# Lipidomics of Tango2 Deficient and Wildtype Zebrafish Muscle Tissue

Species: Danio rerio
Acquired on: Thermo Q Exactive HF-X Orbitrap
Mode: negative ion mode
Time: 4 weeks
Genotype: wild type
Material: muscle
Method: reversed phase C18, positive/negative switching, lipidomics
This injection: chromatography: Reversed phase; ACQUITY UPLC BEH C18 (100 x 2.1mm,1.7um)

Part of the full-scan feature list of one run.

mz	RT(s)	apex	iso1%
705.6786	671	6.0e5	-
1562.1194	672	5.9e6	101
860.5447	672	4.8e6	58
1592.1681	672	4.1e6	-
1594.1800	672	3.2e6	-
1590.1597	672	2.5e6	-
349.2753	672	1.9e6	-
1524.1109	672	1.8e6	-
1585.1132	672	1.7e6	-
979.4932	672	1.7e6	-
480.3105	672	1.7e6	-
905.6764	672	1.5e6	-
1122.7746	672	1.5e6	-
807.6432	672	1.5e6	45
958.6602	672	1.3e6	-
1603.1943	672	6.7e5	-
809.5215	672	5.6e5	-
772.5298	672	4.7e5	-
883.6292	673	5.6e6	-
1464.8981	673	2.3e6	-
856.5713	673	2.2e6	-
930.6400	673	2.2e6	65
1535.1421	673	1.0e6	-
286.9930	673	6.2e5	-
788.6265	674	5.8e6	-
840.6604	674	3.8e6	52
1129.7765	674	2.5e6	72
1545.1095	674	1.8e6	129
1530.1430	674	1.8e6	-
580.5328	674	1.6e6	-
800.5459	674	1.3e6	-
866.6757	674	1.2e6	-
1560.1205	674	1.0e6	-
1500.1188	674	8.6e5	-
821.5214	674	6.7e5	-
815.6385	674	6.5e5	-
849.6236	674	6.4e5	-
633.6211	676	6.4e6	51
1265.8160	676	2.1e6	63
464.3155	676	2.0e6	-
552.5379	676	1.8e6	-
1520.1079	676	1.8e6	-
1511.1269	676	1.7e6	-
1525.1398	676	1.6e6	-
1626.9510	676	1.3e6	-
883.5387	676	9.4e5	-
446.3049	676	6.5e5	-
1438.8829	677	3.6e6	80
814.5626	677	2.7e6	62
1502.1021	677	2.2e6	-
926.6537	677	2.1e6	41
598.5433	677	1.9e6	46
744.5206	677	1.8e6	-
1479.1017	677	1.7e6	-
1483.0972	677	1.5e6	93
1119.7576	677	1.5e6	-
1508.1070	677	1.5e6	125
1504.1181	677	1.3e6	-
937.4821	677	1.1e6	-
303.2332	677	1.1e6	-
1027.8701	677	9.3e5	-
473.2831	677	8.6e5	-
419.2573	677	8.6e5	-
1183.7204	677	8.5e5	-
746.6132	677	8.4e5	-
1494.0976	677	7.9e5	-
725.6433	677	7.0e5	-
451.4528	677	5.6e5	-
1295.8246	678	6.2e6	67
674.5153	678	5.3e6	42
663.6318	678	3.1e6	55
960.6744	678	2.7e6	46
1453.0867	678	1.9e6	-
742.5774	678	1.4e6	-
1600.9357	678	1.4e6	103
1460.1075	678	1.2e6	108
1177.7984	678	1.2e6	88
1127.7615	678	1.1e6	-
1486.1251	678	9.2e5	-
914.6417	679	6.1e6	60
900.6373	679	6.0e6	58
596.5642	679	4.4e6	46
894.6252	679	3.4e6	49
956.6544	679	2.7e6	65
642.5698	679	2.1e6	36
896.6388	679	1.6e6	-
858.5309	679	1.1e6	-
729.6196	679	8.3e5	-
293.1796	679	5.2e5	-
775.6356	680	8.9e5	-
835.6589	680	7.2e5	-
1488.1420	682	4.0e6	89
870.6267	682	2.7e6	46
1633.2049	682	2.0e6	-
887.6877	682	2.0e6	-
1135.7884	682	1.9e6	76
918.6357	682	1.8e6	58
1562.1540	682	1.3e6	-
588.5381	682	7.3e5	-
803.5672	682	6.9e5	-
1576.1618	683	5.4e6	92
1606.1870	683	5.0e6	120
1580.1697	683	3.5e6	82
1567.1916	683	2.8e6	-
1592.1948	683	2.6e6	-
718.5774	683	1.7e6	-
1518.1538	683	1.5e6	96
767.6107	683	1.5e6	-
1462.1235	683	1.4e6	103
853.6469	683	1.4e6	-
255.2329	683	1.1e6	-
309.2799	683	6.2e5	-
744.5949	684	4.7e6	48
1582.1804	684	4.7e6	114
218.8534	684	3.6e6	-
1556.1658	684	2.3e6	75
1544.1689	684	2.2e6	129
1541.1742	684	1.9e6	57
1689.2112	684	1.6e6	-
827.6311	684	1.5e6	-
1552.1627	684	1.5e6	91
946.5879	684	7.6e5	-
897.6436	684	6.8e5	-
1604.2122	684	6.7e5	-
849.6000	685	4.5e6	44
281.2492	685	4.2e6	-
900.5971	685	3.3e6	54
1560.1954	685	2.2e6	84
508.3415	685	2.0e6	-
940.6588	685	1.8e6	-
1654.2352	685	1.6e6	-
1019.5463	685	1.5e6	54
490.3310	685	9.3e5	-
284.2676	685	7.2e5	-
1617.2587	687	5.7e6	121
1514.1560	687	5.5e6	112
1630.2418	687	1.4e6	-
647.6373	687	1.4e6	-
1563.1565	687	1.3e6	-
236.9958	687	5.4e5	-
790.5810	688	4.0e6	51
842.6342	688	2.8e6	50
854.6762	688	2.6e6	-
848.6513	688	2.4e6	-
1672.2440	688	2.1e6	84
1649.2489	688	1.7e6	-
1590.1859	688	1.6e6	-
1636.2567	688	8.8e5	-
1625.1499	688	7.9e5	-
800.6144	689	4.8e6	38
1564.1690	689	4.2e6	114
1643.2747	689	3.2e6	103
976.6816	689	2.7e6	58
891.5996	689	2.7e6	-
916.6762	689	2.1e6	51
828.6611	689	2.0e6	-
1575.1834	689	1.7e6	-
1295.8272	689	1.5e6	-
782.6107	689	1.2e6	-
677.6472	689	9.6e5	-
347.0118	689	5.2e5	-
701.5124	690	5.4e6	47
824.6206	690	5.2e6	66
1572.2170	690	3.8e6	58
349.2756	690	2.8e6	-
1626.1765	690	2.5e6	-
880.5714	690	2.3e6	62
1625.2553	690	2.1e6	-
1502.1607	690	1.4e6	113
1121.7722	690	8.6e5	-
920.6415	692	6.8e6	53
771.6262	692	5.9e6	-
688.5305	692	5.8e6	48
822.6508	692	4.4e6	51
1587.2259	692	3.2e6	74
600.5145	692	3.0e6	56
1535.1944	692	2.2e6	125
868.6467	692	1.7e6	50
662.5753	692	1.5e6	-
828.5779	692	1.5e6	-
1584.2075	692	1.4e6	80
616.5693	692	1.4e6	-
1616.2184	692	1.0e6	-
1528.1485	692	1.0e6	-
800.5481	692	9.6e5	-
329.2488	692	8.6e5	-
627.5335	692	8.4e5	-
963.4964	692	8.1e5	-
934.6567	693	4.9e6	-
849.6501	693	1.2e6	-
748.5022	693	8.0e5	-
821.0787	693	5.3e5	-
753.5664	694	6.5e6	27
902.6419	694	3.0e6	59
814.6436	694	2.2e6	-
819.5997	694	2.1e6	-
1275.8348	694	8.9e5	-
1797.2969	694	8.5e5	-
806.5024	694	6.8e5	-
309.1744	694	4.5e5	-
1053.6956	695	3.1e6	68
1052.6906	695	2.8e6	-
1130.7075	695	2.7e6	48
1079.7109	695	2.2e6	69
1452.9013	695	2.1e6	58
1558.1723	695	1.9e6	86
1555.2189	695	1.4e6	-
1733.2703	695	1.1e6	-
1540.1321	695	1.1e6	-
875.6420	695	6.4e5	-
909.5519	695	6.0e5	-
1532.1671	696	3.5e6	78
924.6492	696	2.0e6	50
1281.8437	696	1.2e6	70
1465.1117	696	1.1e6	-
1524.1401	696	1.1e6	113
863.6152	696	9.7e5	85
733.7092	696	8.8e5	-
626.5753	696	7.8e5	-
1530.1978	696	7.6e5	-
1634.2185	696	5.2e5	-
1526.2004	696	5.1e5	-
881.6794	698	5.6e6	64
281.2492	698	3.8e6	24
821.6572	698	3.5e6	-
1520.1712	698	3.3e6	103
931.4929	698	2.9e6	60
780.6377	698	2.8e6	59
826.6424	698	2.1e6	54
1546.1871	698	2.1e6	126
1512.1043	698	2.0e6	93
1610.2162	698	1.7e6	90
1581.2282	698	1.6e6	87
844.4817	698	1.5e6	-
1506.1485	698	1.4e6	42
480.3104	698	1.1e6	-
889.4825	698	1.0e6	82
1497.1292	698	9.8e5	-
1614.9510	698	7.6e5	90
699.5000	698	5.3e5	-
860.5425	698	4.9e5	-
908.6432	699	4.5e6	55
1543.2233	699	4.0e6	99
850.6357	699	4.0e6	59
1567.2234	699	2.8e6	103
1460.1092	699	2.2e6	86
937.6750	699	2.0e6	-
1143.7927	699	1.5e6	93
1556.2174	699	1.1e6	-
849.6284	699	8.6e5	-
642.5851	700	6.1e6	52
852.6601	700	4.1e6	-
808.5895	700	3.4e6	-
1149.8036	700	2.8e6	60
678.5626	700	1.2e6	-
1552.2214	700	1.1e6	70
1133.7733	700	1.0e6	-
858.5330	700	9.4e5	-
695.5484	700	8.9e5	-
759.5407	700	6.9e5	-
806.6544	701	4.6e6	-
754.6234	701	2.8e6	66
766.5779	701	2.8e6	49
800.6275	701	1.8e6	-
862.6063	701	1.7e6	-
760.5184	701	1.1e6	-
988.7352	701	9.2e5	-
663.6329	701	6.6e5	-
887.5622	701	5.7e5	-
818.6527	703	6.5e6	-
943.6506	703	3.8e6	67
648.5593	703	2.2e6	39
747.4975	703	1.9e6	-
771.6383	703	1.8e6	-
759.6336	703	1.5e6	-
907.6947	703	1.5e6	54
831.6644	703	1.4e6	-
579.5573	703	9.4e5	-
847.6723	703	8.9e5	-
731.6953	703	8.9e5	72
1575.2276	703	7.8e5	91
836.5940	703	7.5e5	-
381.1337	703	4.2e5	-
327.2334	703	4.2e5	-
1335.8559	704	3.3e6	82
563.5544	704	2.2e6	45
602.5538	704	1.9e6	42
896.6404	704	1.1e6	-
717.5624	704	9.7e5	-
700.5909	704	8.5e5	67
878.4999	704	8.2e5	-
836.6681	704	7.6e5	-
1588.2274	704	6.9e5	114
1580.2059	704	6.6e5	-
832.5185	704	4.8e5	-
801.5499	704	4.6e5	-
669.0525	704	4.2e5	-
624.5594	705	3.2e6	39
974.6684	705	2.5e6	61
566.5533	705	1.8e6	-
612.5590	705	1.6e6	-
1596.2456	705	1.3e6	60
762.5961	705	1.2e6	-
749.7062	705	9.6e5	58
676.5930	705	8.5e5	-
636.5957	705	8.5e5	-
837.5975	705	8.2e5	-
599.5308	705	7.8e5	-
1620.2495	705	6.9e5	96
630.5858	705	6.8e5	-
730.6212	705	6.2e5	-
864.6205	705	5.6e5	-
816.6161	706	5.5e6	-
900.6521	706	5.4e6	56
740.5624	706	4.8e6	52
810.6520	706	3.8e6	57
857.6792	706	3.1e6	56
756.5938	706	2.8e6	-
797.6573	706	2.8e6	-
745.6229	706	2.4e6	45
938.6641	706	2.1e6	46
868.6920	706	1.0e6	-
1532.2163	706	5.9e5	-
1646.2782	706	5.5e5	-
861.5495	706	5.0e5	-
1309.8399	708	6.7e6	70
958.6695	708	4.7e6	61
849.6738	708	4.4e6	55
789.6524	708	3.8e6	46
732.5575	708	3.8e6	48
610.5827	708	2.9e6	57
930.6936	708	2.8e6	51
805.6473	708	2.7e6	-
898.6586	708	2.0e6	-
832.6679	708	1.6e6	-
656.5850	708	1.3e6	-
933.7084	708	1.2e6	-
473.2832	708	9.2e5	-
890.5945	708	6.6e5	-
370.9936	708	5.4e5	-
1603.2565	708	3.9e5	-
822.6072	709	6.0e6	43
888.6804	709	3.8e6	59
878.6530	709	3.7e6	-
829.6079	709	2.5e6	-
880.6525	709	2.0e6	45
662.6109	709	1.9e6	-
905.6696	709	1.2e6	-
772.6336	709	1.1e6	-
868.6492	709	7.8e5	-
791.4698	709	7.7e5	-
723.5817	709	7.6e5	-
740.5259	709	6.6e5	-
604.5691	709	5.8e5	-
879.6040	709	4.2e5	-
830.6419	710	3.1e6	42
988.7067	710	1.6e6	46
1640.2722	710	1.5e6	78
1582.2323	710	1.4e6	65
1600.2344	710	6.9e5	105
1028.8712	710	5.6e5	-
872.6423	711	6.0e6	48
1570.2286	711	6.0e6	96
467.4480	711	5.6e6	41
792.6186	711	5.3e6	54
864.5770	711	3.9e6	66
732.5948	711	3.2e6	50
1569.2369	711	3.1e6	-
790.5828	711	3.0e6	-
634.5800	711	2.7e6	47
812.6211	711	2.3e6	43
349.2755	711	2.1e6	-
1289.8494	711	2.0e6	86
1591.2857	711	1.7e6	150
1185.7375	711	1.2e6	-
849.6065	711	1.0e6	-
983.5255	711	1.0e6	-
1562.2012	711	9.7e5	-
1578.2346	711	7.0e5	101
864.5253	711	4.9e5	-
1564.2112	711	4.6e5	-
828.6582	713	5.4e6	-
803.5952	713	3.9e6	-
1466.9126	713	2.9e6	102
1614.2566	713	2.9e6	105
578.5535	713	2.6e6	-
647.6367	713	1.5e6	53
747.7256	713	1.0e6	-
848.6034	713	9.5e5	-
1147.7876	713	8.3e5	67
729.6193	713	8.1e5	-
1235.7529	713	6.7e5	-
656.6022	713	5.6e5	-
819.0805	713	4.8e5	-
808.5943	714	2.7e6	-
879.6528	714	2.6e6	-
745.7112	714	1.7e6	52
872.6858	714	1.6e6	56
1628.9702	714	1.3e6	81
777.7372	714	1.1e6	-
